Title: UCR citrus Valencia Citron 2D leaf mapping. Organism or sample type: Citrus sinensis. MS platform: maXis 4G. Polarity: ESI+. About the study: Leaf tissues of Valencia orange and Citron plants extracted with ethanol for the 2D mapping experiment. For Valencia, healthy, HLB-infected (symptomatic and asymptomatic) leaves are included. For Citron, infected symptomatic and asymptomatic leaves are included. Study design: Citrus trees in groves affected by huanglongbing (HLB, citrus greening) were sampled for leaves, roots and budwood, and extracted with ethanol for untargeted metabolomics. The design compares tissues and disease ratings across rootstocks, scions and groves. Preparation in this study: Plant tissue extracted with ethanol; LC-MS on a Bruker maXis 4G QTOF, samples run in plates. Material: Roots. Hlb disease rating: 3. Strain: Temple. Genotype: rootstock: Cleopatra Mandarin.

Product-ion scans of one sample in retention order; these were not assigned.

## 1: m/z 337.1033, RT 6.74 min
Low, up to 8%: 132.984 178.970 219.060 308.906 315.930 323.357
Mid, 8 to 33%: 126.096 157.026 207.055 221.158 290.935 305.757 322.400
High, over 33%: 337.106

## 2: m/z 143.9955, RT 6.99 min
Low, up to 8%: 127.908
Mid, 8 to 33%: 114.053 117.980 125.982 131.976 143.993
High, over 33%: 84.959 122.018

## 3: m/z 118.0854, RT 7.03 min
Mid, 8 to 33%: 76.929
High, over 33%: 118.084

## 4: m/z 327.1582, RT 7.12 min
Mid, 8 to 33%: 184.072 229.049 234.929 262.932 271.101 279.206 285.275 291.759 292.921 297.105 300.902 307.895 311.040
High, over 33%: 327.158

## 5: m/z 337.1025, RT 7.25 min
Mid, 8 to 33%: 220.932 263.906 299.908 302.897 303.272 308.908 312.015 312.931 317.186 326.917 330.911 331.209 335.179
High, over 33%: 337.103

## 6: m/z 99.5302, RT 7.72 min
High, over 33%: 77.901 77.923 96.010

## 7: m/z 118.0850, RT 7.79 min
Low, up to 8%: 77.027 112.946
High, over 33%: 118.087

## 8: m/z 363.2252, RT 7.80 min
Low, up to 8%: 211.097 323.852
Mid, 8 to 33%: 113.131 154.940 241.891 305.079 320.884 323.228 324.239 330.382 331.884 344.149 361.230
High, over 33%: 98.983

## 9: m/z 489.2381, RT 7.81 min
Mid, 8 to 33%: 118.919 188.040 189.054 190.963 200.948 303.084 331.082 407.178 425.199
High, over 33%: 136.930 154.939 172.950 218.954 443.205

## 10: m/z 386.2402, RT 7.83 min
Low, up to 8%: 84.026 242.895 251.102 270.931 327.173 330.382 346.180 347.223 347.338 363.223
Mid, 8 to 33%: 120.965 233.091 346.219
High, over 33%: 345.214

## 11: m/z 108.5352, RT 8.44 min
High, over 33%: 86.005 87.002 96.010 98.012

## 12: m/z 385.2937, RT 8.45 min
Low, up to 8%: 260.918 330.058
Mid, 8 to 33%: 140.068 280.934 308.919 330.874 331.853 345.220 350.903 368.873 368.988 370.380 376.377
High, over 33%: 385.293

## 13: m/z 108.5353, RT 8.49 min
High, over 33%: 87.003 96.008 98.013 107.019

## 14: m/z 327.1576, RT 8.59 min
Mid, 8 to 33%: 215.035 239.051 268.952 270.897 283.081 285.113 287.907 297.120 298.120 309.681 320.121 325.325
High, over 33%: 271.094 327.160

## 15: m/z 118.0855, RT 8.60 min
Low, up to 8%: 116.965 117.977
Mid, 8 to 33%: 117.959 118.122
High, over 33%: 118.085

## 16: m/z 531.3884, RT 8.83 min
Low, up to 8%: 202.103 203.176 251.202 335.871 428.494 433.100 444.129 450.859 452.992 470.804 478.881 519.955 529.273
High, over 33%: 531.386

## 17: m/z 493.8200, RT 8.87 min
Low, up to 8%: 158.921 161.084 236.887 260.149 273.281 323.691 346.742 378.731 428.783 428.854 462.738 467.476 479.818
High, over 33%: 493.820

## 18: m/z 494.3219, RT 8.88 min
Low, up to 8%: 199.108 200.110 257.161 287.882 347.041 490.781
Mid, 8 to 33%: 134.089 329.230 394.766 423.276 428.278 438.828 480.331
High, over 33%: 494.320

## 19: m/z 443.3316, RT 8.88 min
Low, up to 8%: 172.991 275.013 299.902 300.853 356.021 364.842 387.346 405.859 409.722 429.255
Mid, 8 to 33%: 159.028 292.875 412.879
High, over 33%: 443.336

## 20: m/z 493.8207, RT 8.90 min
Low, up to 8%: 369.869 380.737 391.353 392.959 405.333 413.385 415.432 448.093 453.327 471.337 478.702
Mid, 8 to 33%: 250.161 265.089
High, over 33%: 493.818

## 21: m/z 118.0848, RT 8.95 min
Low, up to 8%: 76.927 78.983 94.941
High, over 33%: 118.084

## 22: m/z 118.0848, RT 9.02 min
Low, up to 8%: 76.928 85.900
High, over 33%: 118.085

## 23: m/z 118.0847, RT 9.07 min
Low, up to 8%: 96.995 100.113 103.017
Mid, 8 to 33%: 93.889 108.013
High, over 33%: 118.086

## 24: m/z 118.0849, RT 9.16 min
Low, up to 8%: 115.961
Mid, 8 to 33%: 116.035
High, over 33%: 118.084

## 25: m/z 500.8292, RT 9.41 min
Low, up to 8%: 203.110 215.113 317.207 336.709 366.245 386.435 430.279 432.302 450.719 469.806 478.804 478.846 491.834
High, over 33%: 500.828

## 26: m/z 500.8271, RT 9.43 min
Low, up to 8%: 166.156 236.129 255.158 260.905 317.205 368.875 373.744 396.248 430.789 477.987 479.217 487.214 497.851
High, over 33%: 500.829

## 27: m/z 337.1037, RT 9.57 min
Low, up to 8%: 226.824 276.117 313.057 335.181
Mid, 8 to 33%: 164.869 221.918 230.928 244.084 282.877 301.377 306.894 311.845 312.906
High, over 33%: 337.102

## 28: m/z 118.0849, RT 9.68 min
Low, up to 8%: 113.952
High, over 33%: 118.086

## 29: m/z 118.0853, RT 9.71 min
Low, up to 8%: 104.020
High, over 33%: 118.085

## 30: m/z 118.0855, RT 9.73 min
Low, up to 8%: 76.928
High, over 33%: 118.084

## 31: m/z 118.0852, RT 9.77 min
Low, up to 8%: 108.516
High, over 33%: 118.085

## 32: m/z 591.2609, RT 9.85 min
Low, up to 8%: 284.906 408.782 457.206 460.199 465.323 472.188 473.231 488.249 489.226 503.249 531.240 533.250
Mid, 8 to 33%: 487.249
High, over 33%: 591.260

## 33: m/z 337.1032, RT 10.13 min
Low, up to 8%: 230.914 244.026 305.868 313.210
Mid, 8 to 33%: 135.009 189.964 229.059 246.113 308.905 313.090 314.228 323.057 331.222
High, over 33%: 337.105

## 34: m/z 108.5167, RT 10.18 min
Mid, 8 to 33%: 87.003 88.003 94.012 94.999 97.008 98.973 105.018 106.005
High, over 33%: 98.014

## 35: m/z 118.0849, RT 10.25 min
Low, up to 8%: 85.944
High, over 33%: 118.085

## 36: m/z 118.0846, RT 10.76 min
Mid, 8 to 33%: 94.942 100.958
High, over 33%: 118.086

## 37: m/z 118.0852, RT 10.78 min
Low, up to 8%: 114.958
High, over 33%: 118.086

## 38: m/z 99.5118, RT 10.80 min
Mid, 8 to 33%: 76.931 88.063
High, over 33%: 97.009

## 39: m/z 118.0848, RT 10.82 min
Mid, 8 to 33%: 76.933
High, over 33%: 118.086

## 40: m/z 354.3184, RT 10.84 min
Mid, 8 to 33%: 80.947 99.060 125.055 194.022 216.922 261.843 308.903 313.292 314.886 328.959 332.306 339.879
High, over 33%: 331.301 354.318

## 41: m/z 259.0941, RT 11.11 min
Low, up to 8%: 158.073 163.039 219.159 241.186
Mid, 8 to 33%: 90.974 118.963 189.054 198.050 202.033 203.044 235.010 235.894 244.069
High, over 33%: 259.098

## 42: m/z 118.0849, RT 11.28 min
Low, up to 8%: 117.071 117.977
Mid, 8 to 33%: 116.972
High, over 33%: 117.957 118.085

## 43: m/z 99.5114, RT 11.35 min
Mid, 8 to 33%: 79.001 89.001 96.010
High, over 33%: 74.940 97.007

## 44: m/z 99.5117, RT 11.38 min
Mid, 8 to 33%: 76.931
High, over 33%: 88.999 97.010 98.011

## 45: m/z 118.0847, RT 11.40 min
Low, up to 8%: 76.932 94.942 108.103
High, over 33%: 118.085

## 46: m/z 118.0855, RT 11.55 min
Mid, 8 to 33%: 76.932
High, over 33%: 118.085

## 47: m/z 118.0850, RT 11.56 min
Low, up to 8%: 94.946 104.937 105.014
Mid, 8 to 33%: 76.931
High, over 33%: 118.085

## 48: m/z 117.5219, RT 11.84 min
High, over 33%: 94.942 111.021

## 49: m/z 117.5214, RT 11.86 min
High, over 33%: 83.916 101.024

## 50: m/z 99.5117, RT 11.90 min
Mid, 8 to 33%: 74.935
High, over 33%: 97.008 99.510

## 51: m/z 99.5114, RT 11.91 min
High, over 33%: 79.018 88.003 97.007 98.009

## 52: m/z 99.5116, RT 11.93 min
Mid, 8 to 33%: 79.000
High, over 33%: 88.006 97.007

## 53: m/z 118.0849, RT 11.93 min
Low, up to 8%: 117.956
Mid, 8 to 33%: 116.968 117.071
High, over 33%: 118.085

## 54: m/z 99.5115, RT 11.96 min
Mid, 8 to 33%: 76.932 89.006 92.004 92.943
High, over 33%: 97.008

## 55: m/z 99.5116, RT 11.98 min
Mid, 8 to 33%: 75.944 98.006
High, over 33%: 88.004 97.009

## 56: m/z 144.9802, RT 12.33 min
Low, up to 8%: 117.956
Mid, 8 to 33%: 85.039 116.960 116.970 117.975 119.972 135.970
High, over 33%: 121.964 144.983

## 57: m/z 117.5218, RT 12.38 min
High, over 33%: 97.998 110.958 115.962

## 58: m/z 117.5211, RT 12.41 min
High, over 33%: 74.935 76.935 77.930 115.966

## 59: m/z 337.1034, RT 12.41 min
Low, up to 8%: 241.112 295.867
Mid, 8 to 33%: 154.098 163.901 182.897 214.873 233.890 262.835 274.805 288.857 289.994 312.852
High, over 33%: 337.102

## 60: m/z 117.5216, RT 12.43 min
High, over 33%: 76.933 87.932 94.944 102.957

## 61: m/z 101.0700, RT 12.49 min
Low, up to 8%: 97.998
High, over 33%: 101.070

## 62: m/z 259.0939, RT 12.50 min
Mid, 8 to 33%: 90.974 117.959 147.975 155.088 189.054 217.047 219.133 219.884 227.074 235.887 243.062 243.105 253.902
High, over 33%: 259.097

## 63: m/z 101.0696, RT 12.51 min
Low, up to 8%: 87.998 89.126 90.001
Mid, 8 to 33%: 98.006
High, over 33%: 101.070

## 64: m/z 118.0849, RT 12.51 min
Low, up to 8%: 100.040 113.022
High, over 33%: 118.085

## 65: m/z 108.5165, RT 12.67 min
High, over 33%: 100.011 106.010

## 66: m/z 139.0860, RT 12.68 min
Mid, 8 to 33%: 98.071 116.973
High, over 33%: 139.085

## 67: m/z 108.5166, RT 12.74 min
High, over 33%: 92.051 96.006 98.010 106.015

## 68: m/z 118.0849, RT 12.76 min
Low, up to 8%: 76.935 92.944 93.944 94.946 98.946
High, over 33%: 118.085

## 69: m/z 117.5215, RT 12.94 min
High, over 33%: 76.932 85.040

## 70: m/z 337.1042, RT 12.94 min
Low, up to 8%: 134.039 191.077 196.850 206.994 250.918 252.832 307.878 311.881
Mid, 8 to 33%: 82.945 162.902 335.170
High, over 33%: 337.106

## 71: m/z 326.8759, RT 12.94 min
Mid, 8 to 33%: 158.961 167.082 235.895 253.906 256.883 263.883 271.092 284.910 286.896 297.102
High, over 33%: 90.972 261.896 279.904 281.902

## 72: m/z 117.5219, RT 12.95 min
High, over 33%: 76.930 112.951

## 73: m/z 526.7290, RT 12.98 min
Mid, 8 to 33%: 82.945 130.037 184.890 190.858 191.900 208.910 261.892 276.853 338.882 354.989 359.093 460.700 523.654
High, over 33%: 190.901

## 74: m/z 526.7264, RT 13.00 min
Low, up to 8%: 188.907 192.066 206.850 217.029 227.913 302.816 400.815 484.905 524.621
Mid, 8 to 33%: 328.814 361.773 389.846 486.741
High, over 33%: 190.900

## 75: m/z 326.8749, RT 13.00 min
Mid, 8 to 33%: 158.966 233.890 235.909 238.883 243.877 253.905 256.889 262.895 263.885 271.096 286.984 302.920
High, over 33%: 261.893 279.903

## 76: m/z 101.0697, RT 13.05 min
Low, up to 8%: 74.933
Mid, 8 to 33%: 98.006
High, over 33%: 101.071

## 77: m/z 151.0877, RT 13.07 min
Mid, 8 to 33%: 82.941 109.078 110.914 117.055 127.048 135.092
High, over 33%: 151.085

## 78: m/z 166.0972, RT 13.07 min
Mid, 8 to 33%: 81.942 109.077 111.065 115.960 123.050 125.057 126.079 149.071 149.084
High, over 33%: 84.055 119.959 124.085 125.081 148.087

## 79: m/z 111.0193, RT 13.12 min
Low, up to 8%: 78.999 89.003
Mid, 8 to 33%: 98.005 100.010 107.011 109.015 111.020
High, over 33%: 88.003 97.009 106.014

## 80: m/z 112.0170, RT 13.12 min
Low, up to 8%: 82.935 103.941 108.865 112.014
Mid, 8 to 33%: 78.998 89.001 100.011 107.012 110.016
High, over 33%: 88.003 97.009 98.007 106.014 109.017

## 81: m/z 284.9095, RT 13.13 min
Mid, 8 to 33%: 115.964 204.870 210.887 228.897 229.068 238.875 252.914 259.141 262.892 263.889 280.903
High, over 33%: 233.897 261.890 279.902

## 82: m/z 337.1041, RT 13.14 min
Low, up to 8%: 144.883 295.842
Mid, 8 to 33%: 116.970 162.143 167.968 190.903 281.133 295.324 296.333 318.215
High, over 33%: 337.103

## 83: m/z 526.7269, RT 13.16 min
Mid, 8 to 33%: 125.026 135.058 208.907 221.145 225.891 231.936 314.996 324.801 334.883 339.179 342.773 523.629 524.889
High, over 33%: 190.900

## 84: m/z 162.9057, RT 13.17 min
Mid, 8 to 33%: 93.960 118.961 121.077 122.069
High, over 33%: 117.979 121.971 135.994 147.079 162.908

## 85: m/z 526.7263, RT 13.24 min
Mid, 8 to 33%: 80.952 107.951 140.066 149.134 188.907 190.942 191.902 208.915 358.177 444.976 445.005 506.769 524.332
High, over 33%: 190.901

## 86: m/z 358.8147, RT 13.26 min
Mid, 8 to 33%: 81.069 84.044 107.946 198.146 274.916
High, over 33%: 80.948 128.106 163.059 184.884 190.876 190.900 209.838 318.840 357.119

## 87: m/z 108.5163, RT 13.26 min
High, over 33%: 83.061

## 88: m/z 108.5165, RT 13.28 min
Mid, 8 to 33%: 98.007 99.513 106.540
High, over 33%: 98.520 108.517

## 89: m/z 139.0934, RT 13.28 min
Mid, 8 to 33%: 83.060 97.070 98.069 98.094 121.062 124.084 127.948
High, over 33%: 139.089

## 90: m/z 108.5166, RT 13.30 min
High, over 33%: 81.069 98.014

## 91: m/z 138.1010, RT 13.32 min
Low, up to 8%: 121.073
Mid, 8 to 33%: 106.011
High, over 33%: 138.103
